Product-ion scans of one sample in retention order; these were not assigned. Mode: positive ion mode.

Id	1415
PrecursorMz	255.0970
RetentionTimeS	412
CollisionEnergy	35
# Mass;I(rel)
123.062;999
//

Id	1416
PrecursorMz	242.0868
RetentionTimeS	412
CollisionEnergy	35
# Mass;I(rel)
156.148;33
177.124;55
180.188;68
189.001;169
196.206;41
198.136;129
206.195;42
207.013;107
224.098;999
225.043;346
234.207;43
//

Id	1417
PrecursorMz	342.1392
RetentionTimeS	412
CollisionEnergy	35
# Mass;I(rel)
118.134;999
274.020;29
323.957;72
//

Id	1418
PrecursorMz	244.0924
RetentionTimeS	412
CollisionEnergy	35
# Mass;I(rel)
112.111;999
//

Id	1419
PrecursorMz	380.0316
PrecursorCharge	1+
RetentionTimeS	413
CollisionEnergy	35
# Mass;I(rel)
311.945;999
//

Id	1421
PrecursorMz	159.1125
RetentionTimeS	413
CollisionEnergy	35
# Mass;I(rel)
77.081;21
87.099;29
89.112;21
97.095;23
102.078;33
103.018;58
111.982;53
114.142;23
115.150;49
127.123;245
131.074;140
141.050;999
151.199;31
//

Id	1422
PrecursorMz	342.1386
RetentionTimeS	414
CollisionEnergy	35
# Mass;I(rel)
118.121;999
274.121;34
306.120;20
309.936;24
323.924;41
//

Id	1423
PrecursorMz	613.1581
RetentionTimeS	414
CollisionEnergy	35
# Mass;I(rel)
355.097;971
409.154;62
466.156;62
484.202;999
538.081;56
595.187;231
//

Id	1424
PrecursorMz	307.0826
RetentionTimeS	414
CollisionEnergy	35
# Mass;I(rel)
130.139;999
131.127;40
179.208;25
231.128;29
260.862;24
270.282;64
289.282;27
290.272;21
299.227;128
//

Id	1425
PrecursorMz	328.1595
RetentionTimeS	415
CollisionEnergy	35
# Mass;I(rel)
128.121;33
166.158;999
195.218;41
215.049;38
229.822;26
231.224;108
233.159;32
266.158;36
268.074;49
282.008;45
283.341;31
284.040;148
309.961;247
319.204;84
//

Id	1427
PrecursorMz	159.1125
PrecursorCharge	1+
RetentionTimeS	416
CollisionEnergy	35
# Mass;I(rel)
116.084;22
117.151;67
127.115;265
131.098;127
141.010;999
142.054;64
//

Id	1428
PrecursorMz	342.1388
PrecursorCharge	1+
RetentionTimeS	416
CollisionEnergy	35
# Mass;I(rel)
118.100;999
274.133;28
309.986;29
//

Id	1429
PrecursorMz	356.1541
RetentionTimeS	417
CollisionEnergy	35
# Mass;I(rel)
118.138;999
//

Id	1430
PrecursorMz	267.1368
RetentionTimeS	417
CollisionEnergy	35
# Mass;I(rel)
136.103;33
150.124;999
200.208;101
202.066;52
203.038;30
204.081;24
225.094;36
231.173;25
238.849;57
239.957;37
249.089;132
250.926;52
258.031;69
//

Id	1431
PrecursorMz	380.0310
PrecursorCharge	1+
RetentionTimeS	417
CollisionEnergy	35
# Mass;I(rel)
311.970;999
//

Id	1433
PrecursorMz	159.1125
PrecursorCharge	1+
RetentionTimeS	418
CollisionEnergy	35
# Mass;I(rel)
77.082;20
114.086;23
115.143;42
116.083;30
117.061;75
127.101;139
131.142;96
141.071;999
142.167;73
//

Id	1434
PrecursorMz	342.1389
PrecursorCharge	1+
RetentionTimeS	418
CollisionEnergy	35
# Mass;I(rel)
118.141;999
274.106;111
309.935;174
324.069;29
332.896;24
//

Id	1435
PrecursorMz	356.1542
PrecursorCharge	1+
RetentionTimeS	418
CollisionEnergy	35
# Mass;I(rel)
118.154;999
//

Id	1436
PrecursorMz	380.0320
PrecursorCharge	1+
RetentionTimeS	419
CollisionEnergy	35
# Mass;I(rel)
311.955;999
//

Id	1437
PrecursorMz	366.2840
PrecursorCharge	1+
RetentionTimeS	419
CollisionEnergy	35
# Mass;I(rel)
173.212;58
249.079;999
250.066;24
291.130;22
321.928;49
349.092;27
//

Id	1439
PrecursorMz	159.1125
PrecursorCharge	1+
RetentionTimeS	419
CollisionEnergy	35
# Mass;I(rel)
81.105;20
99.096;48
112.948;55
114.020;28
115.131;75
118.119;39
127.114;107
130.994;148
141.016;999
142.075;82
//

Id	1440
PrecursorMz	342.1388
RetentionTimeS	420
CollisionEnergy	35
# Mass;I(rel)
118.129;999
274.070;164
309.930;190
324.245;42
//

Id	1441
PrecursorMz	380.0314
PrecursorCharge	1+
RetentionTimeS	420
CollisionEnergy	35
# Mass;I(rel)
311.945;999
//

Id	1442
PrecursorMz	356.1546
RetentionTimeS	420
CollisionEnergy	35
# Mass;I(rel)
118.158;999
338.040;36
//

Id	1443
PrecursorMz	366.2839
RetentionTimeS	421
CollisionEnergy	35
# Mass;I(rel)
117.063;20
173.083;45
185.163;37
186.116;26
203.197;40
237.167;60
249.204;999
290.301;25
//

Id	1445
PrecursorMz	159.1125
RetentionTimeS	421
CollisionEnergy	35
# Mass;I(rel)
113.126;40
114.060;43
115.112;59
116.088;28
127.145;82
131.107;104
141.057;999
142.097;90
//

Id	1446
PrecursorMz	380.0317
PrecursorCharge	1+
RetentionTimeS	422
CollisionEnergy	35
# Mass;I(rel)
311.901;999
//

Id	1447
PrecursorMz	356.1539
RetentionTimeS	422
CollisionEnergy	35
# Mass;I(rel)
118.147;999
311.158;26
337.795;29
//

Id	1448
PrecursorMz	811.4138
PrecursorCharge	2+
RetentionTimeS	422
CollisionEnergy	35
# Mass;I(rel)
665.791;54
666.498;97
680.210;511
681.040;91
722.714;104
728.087;72
736.735;999
737.525;189
788.226;175
789.101;69
793.613;91
1164.610;94
1165.623;140
1222.635;77
//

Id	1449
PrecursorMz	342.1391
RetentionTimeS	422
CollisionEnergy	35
# Mass;I(rel)
144.184;282
213.228;26
225.243;29
230.196;25
245.049;27
267.188;36
274.131;641
277.952;36
285.785;26
288.860;39
310.035;999
314.242;54
324.143;196
324.802;28
//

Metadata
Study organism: Brassica oleracea var. capitata
MS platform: LTQ-FT (Thermo Fisher Scientific)
Sample: cultivar: K7-705; tissue: leaf; organism: Brassica oleracea var. capitata
Study: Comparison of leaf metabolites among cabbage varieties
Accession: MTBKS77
